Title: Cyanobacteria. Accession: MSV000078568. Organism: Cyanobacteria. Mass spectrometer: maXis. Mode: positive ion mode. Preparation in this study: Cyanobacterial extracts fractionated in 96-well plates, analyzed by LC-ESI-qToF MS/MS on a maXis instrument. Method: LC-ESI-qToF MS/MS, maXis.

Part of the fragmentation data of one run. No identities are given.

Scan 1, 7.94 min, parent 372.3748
m/z	Relative %
102.006	26
106.087	100
134.085	24
182.133	21
288.919	16
292.823	20
310.309	21
311.295	96
312.202	20
312.287	21
352.320	18
354.336	59
366.182	17
370.846	20

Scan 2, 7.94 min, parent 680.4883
m/z	Relative %
121.061	17
149.060	100
277.221	18
278.235	18
299.194	18
308.231	20
394.332	45
395.337	27
409.947	22
435.132	22
551.295	18
561.788	17
677.548	19
678.467	40

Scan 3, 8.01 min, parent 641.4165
m/z	Relative %
155.071	48
202.060	71
226.960	52
231.064	47
269.968	48
319.119	47
362.923	47
425.882	47
507.143	75
520.338	56
574.759	67
602.249	51
638.423	64
639.402	100

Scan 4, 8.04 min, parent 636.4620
m/z	Relative %
150.063	82
158.963	79
179.184	70
263.128	100
291.101	82
315.186	79
362.931	80
495.182	83
522.539	76
523.221	68
529.782	73
571.853	79
614.223	70
633.468	92

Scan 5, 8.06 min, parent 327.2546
m/z	Relative %
119.086	96
143.088	93
162.964	71
186.052	96
193.910	77
215.865	71
250.938	82
266.153	95
285.286	79
286.310	96
287.319	82
303.156	100
311.193	82
325.273	89

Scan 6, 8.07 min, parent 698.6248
m/z	Relative %
139.082	8
275.929	8
279.889	8
294.937	9
392.336	8
394.329	100
395.332	28
396.334	8
424.902	8
445.276	8
459.262	10
560.877	13
574.331	9
579.335	8

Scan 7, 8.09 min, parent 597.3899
m/z	Relative %
135.079	56
183.060	53
187.037	100
216.091	58
231.209	49
288.920	49
355.406	51
370.145	49
411.091	56
438.659	54
450.875	54
518.387	52
542.089	59
553.976	63

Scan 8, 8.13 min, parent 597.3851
m/z	Relative %
149.054	75
227.135	87
233.161	83
239.978	92
319.194	82
394.892	77
417.290	77
495.182	87
495.577	75
527.171	100
552.790	75
564.440	82
577.467	80
593.893	82

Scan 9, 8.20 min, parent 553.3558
m/z	Relative %
150.067	32
200.085	24
231.071	24
239.235	23
248.084	24
261.110	25
278.901	24
314.226	29
316.286	25
318.203	25
319.234	24
485.143	28
489.571	29
551.361	100

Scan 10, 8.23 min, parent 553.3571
m/z	Relative %
202.063	48
216.056	55
219.141	44
226.956	48
242.924	42
296.138	52
410.652	49
415.286	45
418.888	54
441.209	47
517.848	59
537.405	49
546.173	45
551.363	100

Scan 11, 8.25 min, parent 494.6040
m/z	Relative %
170.111	68
224.946	66
226.946	90
269.133	79
288.921	100
329.307	66
358.248	61
373.214	61
469.675	65
482.527	86
487.277	63
487.769	63
491.776	68
492.960	75

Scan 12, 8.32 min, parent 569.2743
m/z	Relative %
158.964	60
226.947	65
237.938	43
271.931	38
288.916	64
294.933	62
354.083	39
362.930	70
390.375	40
421.223	40
430.915	65
508.296	50
535.244	46
567.385	100
